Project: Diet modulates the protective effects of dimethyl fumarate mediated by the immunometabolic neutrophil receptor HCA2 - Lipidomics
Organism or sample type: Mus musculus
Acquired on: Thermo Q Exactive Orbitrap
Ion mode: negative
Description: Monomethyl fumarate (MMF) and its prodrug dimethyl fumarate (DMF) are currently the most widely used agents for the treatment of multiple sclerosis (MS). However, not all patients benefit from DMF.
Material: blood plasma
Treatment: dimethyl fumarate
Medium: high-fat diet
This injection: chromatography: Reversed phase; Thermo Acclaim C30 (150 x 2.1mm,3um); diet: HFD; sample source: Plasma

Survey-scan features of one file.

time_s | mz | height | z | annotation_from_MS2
558 | 2411.673 | 8.4e5 | 1 |
560 | 1612.150 | 8.7e6 | 1 |
560 | 896.564 | 4.8e6 | 1 |
560 | 1654.125 | 2.9e6 | 1 |
560 | 1680.139 | 1.6e6 | 1 |
560 | 806.534 | 1.6e6 | - |
560 | 1522.084 | 1.3e6 | 1 |
560 | 2395.713 | 1.2e6 | 1 |
560 | 2437.687 | 1.0e6 | 1 |
564 | 864.576 | 2.1e6 | - |
564 | 835.534 | 2.0e6 | 1 | PI 34:1, C43H81O13P [M-H]-
564 | 964.551 | 1.2e6 | 1 |
564 | 1548.100 | 1.2e6 | 1 |
564 | 1722.111 | 8.8e5 | 1 |
568 | 764.524 | 1.8e7 | 1 |
568 | 780.520 | 5.1e6 | 1 |
568 | 761.583 | 1.4e6 | 1 |
568 | 938.537 | 1.3e6 | 1 |
570 | 840.576 | 6.9e6 | 1 |
570 | 865.590 | 2.8e6 | - |
570 | 1555.165 | 2.2e6 | 1 |
570 | 1649.165 | 8.6e5 | 1 |
574 | 797.605 | 1.3e8 | 1 |
574 | 737.584 | 1.8e7 | 1 |
574 | 714.509 | 1.3e7 | 1 | PE 34:2, C39H74NO8P [M-H]-
574 | 796.599 | 8.0e6 | - |
574 | 1605.180 | 7.2e6 | 1 |
574 | 920.564 | 3.1e6 | 1 | C48H84NNaO12P-
574 | 1550.208 | 3.0e6 | 1 |
574 | 836.582 | 2.7e6 | 1 |
574 | 866.593 | 2.5e6 | 1 |
574 | 861.551 | 2.2e6 | 1 | PI 36:2, C45H83O13P [M-H]-
574 | 1581.180 | 2.1e6 | 1 |
574 | 811.620 | 1.1e6 | - |
574 | 736.577 | 1.1e6 | - |
574 | 1673.163 | 1.1e6 | 1 |
574 | 2391.753 | 9.9e5 | - |
578 | 885.551 | 4.7e8 | 1 |
578 | 852.577 | 1.4e8 | 1 | PC 38:5, C46H82NO8P [M+HCOO]-
578 | 1772.105 | 1.5e7 | 1 |
578 | 1693.127 | 1.5e7 | 1 |
578 | 792.556 | 1.3e7 | 1 |
578 | 1638.154 | 1.1e7 | 1 |
578 | 1669.127 | 5.2e6 | 1 |
578 | 1660.154 | 3.7e6 | 1 |
578 | 1636.152 | 2.6e6 | 1 |
578 | 2579.664 | 2.0e6 | 1 |
578 | 790.563 | 1.9e6 | 1 |
578 | 2445.721 | 1.8e6 | 1 |
578 | 1761.114 | 1.6e6 | 1 |
578 | 1643.110 | 1.5e6 | 1 |
578 | 2524.700 | 1.4e6 | 1 |
578 | 2500.696 | 1.4e6 | 1 |
578 | 1706.144 | 1.2e6 | 1 |
582 | 953.538 | 8.1e6 | 1 |
582 | 1794.086 | 1.8e6 | 1 |
582 | 862.596 | 1.4e6 | 1 | C49H85NO9P-
582 | 885.435 | 9.6e5 | - |
585 | 810.567 | 1.4e7 | 1 |
585 | 740.524 | 9.1e6 | 1 | PE 36:3, C41H76NO8P [M-H]-
585 | 746.514 | 8.7e6 | 1 |
585 | 1719.143 | 1.9e6 | 1 |
585 | 1021.524 | 1.1e6 | 1 |
585 | 1652.117 | 1.0e6 | 1 |
589 | 878.593 | 2.1e7 | 1 | PC 40:6, C48H84NO8P [M+HCOO]-
589 | 750.545 | 1.8e6 | 1 | C43H78NO7P [M-H]-
589 | 946.580 | 1.2e6 | 1 | C50H86NNaO12P-
589 | 756.519 | 8.6e5 | 1 |
592 | 840.578 | 2.2e7 | 1 | PC 37:4, C45H82NO8P [M+HCOO]-
592 | 772.530 | 2.1e6 | 1 | C45H75NO7P-
595 | 861.551 | 4.7e7 | 1 |
595 | 851.630 | 1.5e7 | 1 |
595 | 929.539 | 3.5e6 | 1 | C46H83NaO15P-
595 | 780.556 | 2.0e6 | 1 |
595 | 791.608 | 2.0e6 | 1 |
595 | 919.617 | 1.6e6 | 1 |
595 | 908.564 | 1.5e6 | 1 | C47H84NNaO12P-
595 | 810.531 | 1.3e6 | 1 |
595 | 997.526 | 1.1e6 | 1 |
601 | 764.525 | 7.9e6 | 1 | PE 38:5, C43H76NO8P [M-H]-
601 | 709.553 | 6.8e6 | 1 |
601 | 832.513 | 1.0e6 | - |
601 | 777.541 | 9.6e5 | - |
607 | 812.583 | 2.8e7 | 1 |
607 | 786.567 | 4.9e6 | 1 |
607 | 752.561 | 3.5e6 | 1 |
607 | 880.570 | 1.9e6 | 1 |
612 | 816.578 | 3.4e7 | 1 | PC 35:2, C43H82NO8P [M+HCOO]-
612 | 756.556 | 4.1e6 | 1 | C42H80NO8P [M-H]-
612 | 884.565 | 2.2e6 | - | C45H84NNaO12P-
612 | 790.540 | 2.1e6 | 1 | PE 40:6, C45H78NO8P [M-H]-
612 | 806.536 | 1.2e6 | 1 |
612 | 952.552 | 9.1e5 | - |
615 | 854.593 | 3.2e7 | 1 | PC 38:4, C46H84NO8P [M+HCOO]-
615 | 473.400 | 2.6e7 | 1 |
615 | 838.598 | 2.4e7 | 1 |
615 | 722.514 | 2.0e7 | 1 | C41H74NO7P [M-H]-
615 | 922.581 | 3.0e6 | 1 | C48H86NNaO12P-
615 | 794.572 | 2.5e6 | 1 | C45H82NO8P [M-H]-
615 | 519.406 | 2.3e6 | - |
